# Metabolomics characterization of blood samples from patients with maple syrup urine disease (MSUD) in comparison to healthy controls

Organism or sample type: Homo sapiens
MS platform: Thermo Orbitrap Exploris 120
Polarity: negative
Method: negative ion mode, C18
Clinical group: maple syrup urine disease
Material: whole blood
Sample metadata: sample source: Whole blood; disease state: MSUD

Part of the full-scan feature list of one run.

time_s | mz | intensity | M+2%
233 | 89.0244 | 3.3e5 | -
233 | 120.0316 | 3.4e5 | -
234 | 78.9189 | 6.8e5 | -
234 | 206.9004 | 7.2e4 | -
235 | 100.9336 | 3.7e5 | -
235 | 78.9189 | 6.6e5 | -
235 | 164.8955 | 1.1e5 | -
236 | 156.8949 | 1.6e5 | -
236 | 100.9336 | 3.6e5 | -
236 | 130.9442 | 3.2e5 | -
236 | 120.0316 | 3.2e5 | -
236 | 80.9168 | 7.0e5 | -
237 | 162.8935 | 2.9e5 | -
237 | 206.9004 | 6.2e4 | -
237 | 127.0013 | 2.8e5 | -
238 | 130.9442 | 3.1e5 | -
238 | 262.8188 | 5.9e4 | -
238 | 160.9390 | 4.5e4 | -
239 | 120.0316 | 3.4e5 | -
240 | 216.8538 | 3.9e5 | -
240 | 225.1245 | 3.3e5 | -
240 | 80.9168 | 7.0e5 | -
240 | 130.9442 | 3.2e5 | -
241 | 78.9189 | 6.8e5 | -
241 | 120.0316 | 3.5e5 | -
241 | 206.9004 | 4.8e4 | -
241 | 156.8949 | 1.8e5 | -
242 | 160.8928 | 2.4e5 | -
242 | 158.8932 | 1.3e5 | -
242 | 240.8708 | 6.3e4 | -
242 | 130.9442 | 3.2e5 | -
242 | 89.0244 | 3.0e5 | -
242 | 117.9287 | 1.4e5 | -
242 | 162.8935 | 3.2e5 | -
242 | 203.9461 | 9.5e4 | -
243 | 78.9189 | 6.9e5 | -
243 | 161.8941 | 1.3e5 | -
243 | 136.8917 | 1.1e5 | -
243 | 202.9034 | 4.5e4 | -
243 | 120.0316 | 3.5e5 | -
243 | 127.0013 | 2.8e5 | -
243 | 159.8939 | 2.1e5 | -
244 | 80.9168 | 7.1e5 | -
244 | 204.9040 | 7.4e4 | -
244 | 162.8935 | 3.3e5 | -
244 | 158.8932 | 1.2e5 | -
244 | 164.8955 | 1.3e5 | -
245 | 238.8701 | 4.5e4 | -
245 | 78.9189 | 6.8e5 | -
245 | 93.0207 | 2.1e5 | -
245 | 164.8955 | 1.3e5 | -
246 | 100.9336 | 3.2e5 | -
247 | 120.0316 | 3.6e5 | -
247 | 156.8949 | 1.8e5 | -
247 | 134.8947 | 3.4e5 | -
248 | 256.8464 | 5.1e4 | -
248 | 80.9168 | 7.2e5 | -
248 | 234.9759 | 3.3e5 | -
248 | 177.9682 | 7.4e4 | -
249 | 78.9189 | 7.1e5 | -
250 | 78.9189 | 7.1e5 | -
251 | 80.9168 | 7.3e5 | -
251 | 93.0207 | 2.2e5 | -
251 | 117.9287 | 1.4e5 | -
251 | 135.0425 | 1.2e5 | -
251 | 164.8955 | 1.0e5 | -
252 | 127.0013 | 2.6e5 | -
252 | 66.0098 | 1.7e5 | -
252 | 141.0170 | 6.8e5 | -
253 | 93.0207 | 2.0e5 | -
254 | 141.0170 | 6.8e5 | -
254 | 235.9737 | 6.6e5 | -
255 | 130.9442 | 2.6e5 | -
255 | 93.0207 | 2.1e5 | -
255 | 161.0456 | 1.3e5 | -
255 | 121.0296 | 5.8e4 | -
255 | 80.9168 | 7.2e5 | -
255 | 117.9287 | 1.5e5 | -
255 | 66.0098 | 1.7e5 | -
256 | 78.9189 | 7.1e5 | -
256 | 234.9758 | 5.9e5 | -
256 | 93.0207 | 2.1e5 | -
256 | 160.0378 | 2.0e5 | -
256 | 201.0256 | 2.0e5 | -
256 | 141.0170 | 6.8e5 | -
256 | 100.9336 | 2.8e5 | -
256 | 156.8949 | 1.2e5 | -
256 | 130.9442 | 2.5e5 | -
256 | 166.9937 | 1.3e5 | -
257 | 78.9189 | 6.9e5 | -
257 | 66.0098 | 1.7e5 | -
257 | 117.9287 | 1.6e5 | -
258 | 216.8538 | 3.7e5 | -
258 | 100.9336 | 2.6e5 | -
258 | 127.0013 | 2.4e5 | -
259 | 78.9189 | 6.8e5 | -
259 | 141.0170 | 6.2e5 | -
259 | 121.0156 | 1.0e5 | -
259 | 166.9937 | 1.3e5 | -
259 | 130.9442 | 2.3e5 | -
259 | 160.0377 | 1.9e5 | -
260 | 117.9287 | 1.7e5 | -
260 | 134.8947 | 3.3e5 | -
260 | 66.0098 | 1.6e5 | -
261 | 127.0013 | 2.5e5 | -
261 | 161.0218 | 8.0e4 | -
261 | 127.0013 | 2.2e5 | -
261 | 66.0098 | 1.9e5 | -
261 | 160.0377 | 1.8e5 | -
262 | 78.9189 | 7.0e5 | -
262 | 217.0031 | 4.6e5 | -
262 | 114.9341 | 8.9e4 | -
262 | 117.9287 | 2.0e5 | -
262 | 166.9937 | 1.4e5 | -
263 | 134.8947 | 3.2e5 | -
263 | 100.9336 | 2.5e5 | -
263 | 66.0098 | 1.8e5 | -
263 | 216.8538 | 4.5e5 | -
263 | 161.0455 | 1.1e5 | -
263 | 141.0170 | 7.0e5 | -
263 | 217.0031 | 5.6e5 | -
263 | 127.0013 | 2.4e5 | -
263 | 166.9937 | 1.3e5 | -
264 | 160.9390 | 4.5e4 | -
264 | 160.0378 | 1.8e5 | -
265 | 78.9189 | 7.0e5 | -
265 | 141.0169 | 6.0e5 | -
265 | 217.0031 | 5.5e5 | -
265 | 161.0456 | 1.2e5 | -
265 | 78.9189 | 7.3e5 | -
266 | 100.9336 | 2.3e5 | -
266 | 93.0207 | 2.1e5 | -
266 | 117.9287 | 2.0e5 | -
266 | 118.9269 | 5.7e4 | -
266 | 127.0013 | 2.2e5 | -
266 | 130.9442 | 1.8e5 | -
267 | 80.9168 | 7.6e5 | -
268 | 159.9392 | 3.1e5 | -
268 | 217.0031 | 6.5e5 | -
268 | 158.9392 | 2.4e5 | -
268 | 93.0207 | 2.2e5 | -
268 | 166.9937 | 1.2e5 | -
269 | 130.9442 | 1.7e5 | -
269 | 93.0207 | 2.1e5 | -
270 | 78.9189 | 7.3e5 | -
270 | 141.0170 | 5.9e5 | -
270 | 66.0098 | 1.9e5 | -
270 | 130.9442 | 1.5e5 | -
270 | 214.8594 | 5.9e4 | -
272 | 127.0014 | 2.2e5 | -
272 | 89.0244 | 3.0e5 | -
272 | 117.9287 | 2.4e5 | -
272 | 130.9442 | 1.5e5 | -
272 | 158.9391 | 2.5e5 | -
273 | 160.9390 | 5.2e4 | -
274 | 89.0244 | 2.6e5 | -
274 | 166.9937 | 1.3e5 | -
274 | 93.0207 | 2.3e5 | -
275 | 78.9189 | 7.2e5 | -
275 | 119.0354 | 5.8e4 | -
275 | 89.0244 | 2.9e5 | -
275 | 117.9287 | 2.7e5 | -
275 | 66.0098 | 1.7e5 | -
276 | 158.9392 | 3.1e5 | -
276 | 216.8538 | 6.3e5 | -
276 | 100.9337 | 2.1e5 | -
276 | 80.9168 | 7.7e5 | -
277 | 202.9874 | 2.8e5 | -
278 | 78.9189 | 7.2e5 | -
278 | 141.0170 | 5.6e5 | -
278 | 121.0156 | 8.9e4 | -
278 | 136.8921 | 6.1e4 | -
278 | 93.0207 | 2.2e5 | -
279 | 121.0295 | 5.1e4 | -
279 | 117.9287 | 2.8e5 | -
279 | 121.0156 | 8.1e4 | -
279 | 80.9168 | 7.5e5 | -
280 | 216.8538 | 6.3e5 | -
280 | 158.9392 | 3.0e5 | -
280 | 118.9269 | 7.0e4 | -
280 | 66.0098 | 1.8e5 | -
280 | 112.0153 | 7.6e4 | -
281 | 78.9189 | 7.2e5 | -
281 | 141.0170 | 5.5e5 | -
281 | 89.0244 | 2.7e5 | -
281 | 100.9336 | 2.1e5 | -
282 | 100.9336 | 2.1e5 | -
282 | 141.0170 | 5.7e5 | -
282 | 127.0013 | 2.3e5 | -
283 | 100.9336 | 2.1e5 | -
283 | 160.0377 | 2.0e5 | -
283 | 120.0316 | 4.1e5 | -
283 | 166.9937 | 1.3e5 | -
283 | 80.9168 | 7.6e5 | -
284 | 78.9189 | 7.5e5 | -
284 | 177.9682 | 6.6e5 | -
284 | 89.0244 | 2.8e5 | -
285 | 121.0296 | 5.3e4 | -
286 | 158.9392 | 3.6e5 | -
286 | 89.0244 | 2.7e5 | -
